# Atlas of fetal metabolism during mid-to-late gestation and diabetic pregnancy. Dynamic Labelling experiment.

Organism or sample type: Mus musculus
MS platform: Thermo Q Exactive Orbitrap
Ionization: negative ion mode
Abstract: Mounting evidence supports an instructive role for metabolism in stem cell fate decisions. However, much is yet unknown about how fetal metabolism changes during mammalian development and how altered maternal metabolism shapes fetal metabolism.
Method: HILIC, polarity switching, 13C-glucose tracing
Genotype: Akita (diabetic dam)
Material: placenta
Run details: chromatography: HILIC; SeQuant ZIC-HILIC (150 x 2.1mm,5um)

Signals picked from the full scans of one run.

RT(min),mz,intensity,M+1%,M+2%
4.29,190.050,2.2e5,12,-
4.34,130.086,1.7e7,6,-
4.34,124.990,1.6e6,2,4
4.34,189.039,8.2e5,7,-
4.40,193.070,1.3e6,7,1
4.40,142.086,2.5e5,7,-
4.55,129.018,4.3e6,5,1
4.55,148.042,4.0e6,4,4
4.55,191.018,2.0e6,6,-
4.55,85.028,2.5e5,-,-
4.61,305.028,4.0e5,10,6
4.66,267.073,7.5e6,11,1
4.66,166.053,3.0e6,-,-
4.66,184.097,1.2e6,10,-
4.71,422.107,2.7e5,19,-
4.71,202.107,2.5e5,12,-
4.75,203.081,5.7e6,12,-
4.75,178.071,1.4e6,6,-
4.75,225.063,2.6e5,-,-
4.80,116.070,1.2e7,5,-
4.80,169.097,2.2e6,8,-
4.80,241.037,1.1e6,11,7
4.80,300.038,7.9e5,-,-
4.80,102.055,4.2e5,-,-
4.85,175.071,5.8e5,6,-
4.85,187.041,4.3e5,-,-
4.85,315.983,3.1e5,9,14
4.85,216.098,3.0e5,-,-
4.85,152.994,2.8e5,-,-
4.85,145.060,2.5e5,-,-
4.85,260.905,2.4e5,-,-
4.89,151.025,5.0e6,5,-
5.00,105.018,5.9e5,-,-
5.00,179.055,5.0e5,6,-
5.16,146.081,3.5e5,5,-
5.22,181.027,4.0e5,5,5
5.22,168.076,2.7e5,-,-
5.27,116.070,8.7e6,5,-
5.33,243.061,9.8e5,9,-
5.38,276.853,8.5e5,3,22
5.38,414.764,3.0e5,-,-
5.43,236.860,1.0e7,2,21
5.43,220.886,3.0e6,-,-
5.43,292.827,1.8e6,2,29
5.43,173.008,1.6e6,6,-
5.43,374.772,9.8e5,3,35
5.43,358.798,5.9e5,-,-
5.43,80.915,5.4e5,-,-
5.43,336.816,5.0e5,4,29
5.43,78.917,4.2e5,-,-
5.43,430.738,4.2e5,-,-
5.43,222.884,4.0e5,-,-
5.43,285.853,3.3e5,-,-
5.43,512.683,2.4e5,-,-
5.49,301.827,6.6e5,-,-
5.49,128.070,2.9e5,-,-
5.49,357.793,2.9e5,-,-
5.55,218.021,2.3e6,9,6
5.55,167.020,1.4e6,-,-
5.55,139.983,5.7e5,-,-
5.55,355.933,2.5e5,-,-
5.55,273.988,2.5e5,-,-
5.60,180.065,6.6e6,9,-
5.60,253.998,2.8e5,-,-
5.60,366.759,2.5e5,-,-
5.60,111.019,2.5e5,-,-
5.60,287.051,2.4e5,-,-
5.66,167.020,6.4e6,5,-
5.66,310.793,8.8e5,-,-
5.66,312.790,5.2e5,-,-
5.66,228.847,4.7e5,-,-
5.66,204.976,3.9e5,-,-
5.66,230.844,2.3e5,-,-
5.71,135.028,5.8e6,4,1
5.71,108.901,5.1e6,-,-
5.71,90.934,1.3e6,-,-
5.71,211.000,7.9e5,5,-
5.71,92.927,5.9e5,-,-
5.71,112.894,5.6e5,-,-
5.71,172.880,4.9e5,-,-
5.71,113.950,4.4e5,-,-
5.71,92.931,4.0e5,-,-
5.71,94.924,3.8e5,-,-
5.71,246.813,3.2e5,-,-
5.71,248.810,2.7e5,-,-
5.71,322.743,2.6e5,-,-
5.71,302.780,2.3e5,-,-
5.76,110.898,3.7e6,-,-
5.76,282.083,9.1e5,9,-
5.76,226.995,4.9e5,-,-
5.76,145.013,4.5e5,-,-
5.76,182.833,2.5e5,-,-
5.76,208.985,2.5e5,-,-
5.81,114.055,3.9e6,5,-
5.81,245.042,1.3e6,6,-
5.87,151.060,5.3e5,-,-
5.87,165.039,4.8e5,-,-
5.87,130.086,2.4e5,-,-
5.93,236.860,1.4e7,2,20
5.93,116.958,7.2e6,1,7
5.93,220.886,3.5e6,2,13
5.93,139.974,2.8e6,-,-
5.93,198.904,2.8e6,2,13
5.93,154.914,2.6e6,1,13
5.93,95.984,2.4e6,2,7
5.93,292.827,2.4e6,3,28
5.93,374.772,1.3e6,-,-
5.93,72.968,1.3e6,-,-
5.93,276.853,9.8e5,-,-
5.93,138.940,9.8e5,-,-
5.93,301.827,9.4e5,3,28
5.93,358.798,7.0e5,-,-
5.93,336.816,7.0e5,-,-
5.93,430.738,5.2e5,-,-
5.93,216.915,4.7e5,-,-
5.93,376.770,4.4e5,-,-
5.93,285.853,4.0e5,-,-
5.93,177.930,3.7e5,-,-
5.93,357.793,3.7e5,-,-
5.93,414.764,3.2e5,-,-
5.93,172.925,2.9e5,-,-
5.93,512.683,2.8e5,-,-
5.93,182.930,2.6e5,-,-
5.93,204.912,2.5e5,-,-
5.93,156.951,2.4e5,-,-
5.93,496.710,2.3e5,-,-
5.93,298.860,2.1e5,-,-
5.98,101.023,2.3e6,-,-
5.98,211.048,2.5e5,-,-
6.03,173.092,3.0e6,7,-
6.03,94.979,2.5e6,-,-
6.08,376.847,9.9e5,6,26
6.08,169.097,6.9e5,9,-
6.08,360.873,4.0e5,-,-
6.08,432.813,2.2e5,-,-
6.13,195.050,4.7e7,7,1
6.13,156.989,3.2e6,4,7
6.13,200.979,2.8e6,5,8
6.13,160.948,2.5e6,2,6
6.13,276.891,1.7e6,6,21
6.13,180.005,1.6e6,7,7
6.13,177.039,9.3e5,-,-
6.13,238.935,9.1e5,6,15
6.13,378.923,6.1e5,10,23
6.13,256.946,5.4e5,-,-
6.13,165.990,4.4e5,-,-
6.13,300.936,4.2e5,-,-
6.13,294.902,4.2e5,-,-
6.13,138.979,4.0e5,-,-
6.13,338.891,3.8e5,-,-
6.13,71.012,3.7e5,-,-
6.13,260.918,2.9e5,-,-
6.13,296.977,2.5e5,-,-
6.13,278.928,2.4e5,-,-
6.13,362.085,2.4e5,-,-
6.13,102.055,2.3e5,-,-
6.13,362.949,2.1e5,-,-
6.18,101.023,1.6e7,4,1
6.18,308.098,1.3e7,12,2
6.18,222.097,3.7e6,8,-
6.18,241.011,2.7e6,8,8
6.18,262.129,2.5e6,11,-
6.18,73.028,1.3e6,4,-
6.18,346.053,1.2e6,11,-
6.18,146.081,9.6e5,6,-
6.18,87.007,8.2e5,-,-
6.18,160.096,8.1e5,7,-
6.18,290.087,6.5e5,12,-
6.18,197.021,6.4e5,-,-
6.18,83.012,5.8e5,-,-
6.18,141.015,5.0e5,-,-
6.18,226.011,4.8e5,-,-
6.18,170.044,4.8e5,-,-
6.18,233.006,4.6e5,-,-
6.18,225.037,4.2e5,-,-
6.18,544.307,3.8e5,-,-
6.18,184.984,3.7e5,-,-
6.18,469.202,3.7e5,-,-
6.18,340.967,3.2e5,-,-
6.18,199.000,2.9e5,-,-
6.18,203.103,2.3e5,-,-
6.18,119.034,2.2e5,-,-
6.18,220.082,2.1e5,-,-
6.23,158.117,1.5e6,8,-
6.23,298.113,9.3e5,-,-
6.23,142.997,7.4e5,-,-
6.23,292.067,4.5e5,-,-
6.23,99.044,4.1e5,-,-
6.23,179.055,3.3e5,-,-
6.23,258.038,2.9e5,-,-
6.23,331.071,2.7e5,-,-
6.23,144.102,2.5e5,-,-
6.28,118.050,1.7e7,4,-
6.28,263.994,2.7e6,-,-
6.28,285.112,2.1e6,-,-
6.28,281.021,1.7e6,-,-
6.28,79.955,1.1e6,-,-
6.28,74.023,5.6e5,-,-
6.28,248.020,4.7e5,-,-
6.28,401.906,4.4e5,-,-
